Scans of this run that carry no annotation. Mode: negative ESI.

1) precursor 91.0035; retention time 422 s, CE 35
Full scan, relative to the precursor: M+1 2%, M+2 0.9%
59.1878	100
77.9667	95
87.3173	92

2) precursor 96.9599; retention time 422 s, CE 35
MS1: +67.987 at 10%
65.0197	1
78.9587	32
79.9571	46
96.9598	100

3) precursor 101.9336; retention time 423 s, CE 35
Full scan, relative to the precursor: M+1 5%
62.7809	85
70.1207	100
70.3468	86
74.0244	87
81.1898	78
85.2224	98

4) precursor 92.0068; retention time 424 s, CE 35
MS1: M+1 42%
62.0316	93
68.4894	91
70.1593	88
72.5996	96
74.2927	100
74.7148	81
74.7901	89
79.1455	99
80.2884	84
84.8139	96
87.8311	92

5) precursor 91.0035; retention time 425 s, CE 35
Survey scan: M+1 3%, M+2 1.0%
50.1240	83
50.2342	92
53.4780	87
55.3520	92
58.4238	95
60.6953	87
60.8530	100
61.6107	88
77.3093	91
78.4879	92

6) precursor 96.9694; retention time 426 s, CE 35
51.0027	2
63.9001	2
78.9587	76
79.9571	100
91.0570	2

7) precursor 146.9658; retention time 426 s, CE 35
58.0870	1
59.0135	2
61.9881	100
78.9538	1
85.0848	1
102.9317	4

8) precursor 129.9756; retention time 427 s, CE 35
57.0039	1
61.9881	100
76.9480	1
85.0292	2
88.0400	8
98.9392	2
100.9333	3

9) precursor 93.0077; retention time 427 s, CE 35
59.9462	100

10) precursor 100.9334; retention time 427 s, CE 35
57.0343	37
63.1145	32
64.3687	26
73.5412	24
77.2109	24
88.2844	28
90.3677	25
100.9334	100

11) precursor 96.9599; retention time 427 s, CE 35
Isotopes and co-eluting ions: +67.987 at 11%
62.3856	1
78.9587	37
79.9571	47
96.9598	100

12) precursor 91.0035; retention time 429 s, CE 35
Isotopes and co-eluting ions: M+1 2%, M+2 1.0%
50.4160	89
61.4574	95
73.5555	100

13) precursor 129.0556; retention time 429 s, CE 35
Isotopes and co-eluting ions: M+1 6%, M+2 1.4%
61.9881	17
85.0293	10
97.9311	6
98.9388	100
129.0553	16

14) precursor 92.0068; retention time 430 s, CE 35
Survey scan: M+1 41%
70.9812	88
71.0244	100
74.0230	85
77.0103	76
78.9810	79
88.0492	99

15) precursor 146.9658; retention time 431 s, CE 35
55.9278	1
61.9881	100
84.0254	1
101.0241	2
102.9316	3
121.9083	1

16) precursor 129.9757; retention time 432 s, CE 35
61.9881	100
79.8710	1
88.0401	7
98.9391	2
100.9332	3

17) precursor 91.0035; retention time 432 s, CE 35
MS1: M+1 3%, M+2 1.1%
50.0300	100
51.9737	94
56.9758	97
57.4935	100
64.7317	89
75.3897	92
76.8206	93

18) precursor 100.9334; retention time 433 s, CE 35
51.8642	28
52.2509	34
54.3832	27
67.3936	32
69.4392	31
83.9305	54
93.8006	31
100.9333	100

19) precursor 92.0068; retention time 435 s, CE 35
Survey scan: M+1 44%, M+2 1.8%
57.1576	91
57.3257	100
61.5275	90
67.1629	82

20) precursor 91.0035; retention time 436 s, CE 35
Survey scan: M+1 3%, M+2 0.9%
52.6035	100
55.2885	98
56.3875	93
59.5157	92
65.6473	86
73.6611	93
83.0805	88

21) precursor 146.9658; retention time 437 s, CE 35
61.9880	100
89.0240	2
100.9332	1
102.9319	3

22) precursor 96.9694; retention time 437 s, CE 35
78.9587	73
79.9570	100

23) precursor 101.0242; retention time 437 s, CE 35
83.0927	43
83.9306	100
92.0041	46

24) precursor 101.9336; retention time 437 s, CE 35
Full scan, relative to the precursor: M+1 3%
54.6384	94
62.1528	84
80.8183	100

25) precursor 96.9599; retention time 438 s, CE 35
68.0197	1
76.9376	1
78.9587	36
79.9571	51
95.0105	1
96.9598	100

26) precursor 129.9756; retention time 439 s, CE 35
50.9835	1
56.8939	1
61.9880	100
67.0339	1
85.9412	2
88.0401	5
100.9332	3

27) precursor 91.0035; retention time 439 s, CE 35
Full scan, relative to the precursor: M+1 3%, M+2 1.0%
50.1615	77
54.6392	84
54.9762	97
55.6823	80
67.1158	100
72.0644	82
80.7627	96

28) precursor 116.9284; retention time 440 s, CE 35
71.0500	2
73.0292	7
99.9255	100
100.9256	3
116.9282	83

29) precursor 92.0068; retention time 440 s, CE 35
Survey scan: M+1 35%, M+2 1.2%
52.5358	80
55.2723	91
62.0938	83
65.7787	97
70.4332	99
76.6690	89
78.2001	100
85.4703	83
86.9981	81

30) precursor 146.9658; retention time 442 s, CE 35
52.8708	2
55.0648	2
56.7375	2
60.2091	2
61.9881	100
67.4602	2
87.7919	1
102.9318	4
112.6332	1

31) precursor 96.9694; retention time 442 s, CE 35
57.0293	2
78.9588	78
79.9571	100

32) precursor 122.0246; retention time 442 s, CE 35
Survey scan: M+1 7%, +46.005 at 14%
61.9881	64
92.0264	49
94.0296	100
96.8983	29
107.8830	25
122.0246	77

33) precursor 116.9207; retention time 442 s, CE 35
59.0137	1
71.0501	2
73.0292	6
99.9255	100
100.9258	2

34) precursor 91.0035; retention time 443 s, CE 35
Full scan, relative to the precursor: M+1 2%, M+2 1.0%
51.7610	88
54.1402	88
59.6452	100
80.7585	94

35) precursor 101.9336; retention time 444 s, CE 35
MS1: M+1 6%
53.2585	100
71.6317	86
93.8448	98

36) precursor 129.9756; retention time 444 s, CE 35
61.9881	100
74.8822	1
88.0401	6
100.9333	5

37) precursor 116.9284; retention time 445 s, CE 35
59.0136	1
71.0499	2
73.0292	7
99.9255	100
100.9257	2
116.9282	83

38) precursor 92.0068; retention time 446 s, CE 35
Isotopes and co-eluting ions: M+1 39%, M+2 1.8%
62.8005	100
63.6244	90
67.6327	84
67.7076	89
73.4138	82
77.5998	87
79.4677	88
80.2328	81
81.6246	87

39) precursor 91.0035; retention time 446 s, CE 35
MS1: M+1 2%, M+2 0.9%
50.1565	95
58.8794	100
59.5714	93
76.3637	99
85.2673	95

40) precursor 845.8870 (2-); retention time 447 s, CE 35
73.0404	26
96.0088	22
97.0404	10
109.0166	46
113.0717	19
115.0510	100
127.0510	10
128.0350	9
145.0615	32
145.0981	8
173.5393	13
180.1030	11
181.0980	55
224.1403	17
225.0878	31
237.1351	9
255.1457	11
256.1456	16
277.1671	12
339.1672	23
384.2038	20
402.2143	36

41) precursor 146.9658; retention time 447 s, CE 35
61.9881	100
64.9781	2
74.9602	2
102.9317	2

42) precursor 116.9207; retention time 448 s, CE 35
59.0137	1
71.0499	1
73.0292	6
99.9255	100
100.9257	3

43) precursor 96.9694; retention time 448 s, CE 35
78.9588	81
79.9571	100
91.8791	3

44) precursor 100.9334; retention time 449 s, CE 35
57.0342	35
83.9306	39
100.9333	100

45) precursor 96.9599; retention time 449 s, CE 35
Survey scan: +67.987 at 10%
59.0587	1
73.0396	1
78.9587	37
79.9570	48
96.9598	100

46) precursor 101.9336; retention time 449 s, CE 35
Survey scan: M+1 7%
54.7451	85
71.0175	100
71.9594	94
75.8025	90
78.6150	95
96.6790	97

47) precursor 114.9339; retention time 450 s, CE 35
52.5536	11
54.1346	12
56.5785	11
59.4942	12
60.1085	12
60.3396	11
62.4946	11
79.0007	11
81.4601	11
85.3252	11
97.9310	100
114.9339	66

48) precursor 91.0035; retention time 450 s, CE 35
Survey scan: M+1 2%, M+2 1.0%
53.4291	99
57.9939	88
61.4122	100
65.9629	85
67.6759	94
77.3666	87
82.5741	93

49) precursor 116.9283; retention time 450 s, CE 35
59.0135	2
71.0500	2
73.0292	6
99.9255	100
100.9256	2
116.9282	85

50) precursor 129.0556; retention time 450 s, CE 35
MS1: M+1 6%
61.9881	15
85.0292	10
91.0907	6
98.9388	100
129.0553	7

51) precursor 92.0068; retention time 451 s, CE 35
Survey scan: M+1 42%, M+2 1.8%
50.5279	93
57.1643	96
64.2371	100
72.7799	87
74.8310	80
80.5497	88
81.9008	92

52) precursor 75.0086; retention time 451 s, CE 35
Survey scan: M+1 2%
51.8118	9
75.0085	100

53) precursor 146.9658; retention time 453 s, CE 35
61.9881	100
100.9331	2
101.0242	2
102.9316	4
142.0217	2

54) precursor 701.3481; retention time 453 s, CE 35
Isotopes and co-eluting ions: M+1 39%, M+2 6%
81.0503	40
110.0241	50
116.0715	100
118.8984	42
124.0405	58
167.0456	52
187.1093	53
267.0975	74
284.1241	96
335.8359	45
402.7967	45
405.4245	41
405.4586	44
469.4230	50
509.1249	44

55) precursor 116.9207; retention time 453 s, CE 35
71.0499	1
73.0292	6
99.9255	100
100.9257	3

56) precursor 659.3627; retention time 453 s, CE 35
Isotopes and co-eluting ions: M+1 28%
91.0128	38
96.0088	68
105.0872	38
127.0511	100
132.0039	39
149.9665	47
149.9742	79
149.9822	92
149.9905	97
149.9980	78
153.0434	36
179.7835	34
250.2724	37
298.0787	40
429.4734	40
430.4632	35
454.2134	39
469.3057	39
522.1016	37
569.6639	39

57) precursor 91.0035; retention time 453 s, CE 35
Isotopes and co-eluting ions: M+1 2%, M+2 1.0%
58.8348	79
63.7318	77
73.7091	100
80.0111	80
86.7913	89
86.8508	90

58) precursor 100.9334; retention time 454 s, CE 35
57.9418	23
63.8882	25
80.0603	26
83.9304	32
86.0072	30
100.9333	100

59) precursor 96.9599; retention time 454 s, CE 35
54.6477	1
59.4356	1
63.6553	1
64.2975	1
66.1338	1
68.3922	1
74.2038	1
77.5192	1
78.4243	1
78.9587	32
79.9571	46
81.7390	1
96.9598	100

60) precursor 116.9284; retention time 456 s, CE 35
71.0500	1
73.0292	6
99.9255	100
100.9258	2
116.9282	83

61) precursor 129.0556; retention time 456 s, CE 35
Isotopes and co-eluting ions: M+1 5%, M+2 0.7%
61.0429	5
61.9882	12
78.8854	5
81.9922	7
85.0292	10
97.9310	9
98.9388	100
129.0553	17

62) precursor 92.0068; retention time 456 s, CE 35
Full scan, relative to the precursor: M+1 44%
53.2905	91
61.4021	93
67.4647	100
74.1887	78
79.4530	98

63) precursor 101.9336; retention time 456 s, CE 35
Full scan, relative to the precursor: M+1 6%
62.1558	79
76.9854	80
85.8550	86
87.3499	86
90.7729	100

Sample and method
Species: Homo sapiens
Mass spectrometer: Thermo Fusion Tribrid Orbitrap
This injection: clinical group: ulcerative colitis; treatment: before FMT-AID; material: colon biopsy; chromatography: Reversed phase; ACQUITY UPLC CSH C18 (100 x 1 mm, 1.7 um); sample source: Biopsy; factor: Pre-FMT
Data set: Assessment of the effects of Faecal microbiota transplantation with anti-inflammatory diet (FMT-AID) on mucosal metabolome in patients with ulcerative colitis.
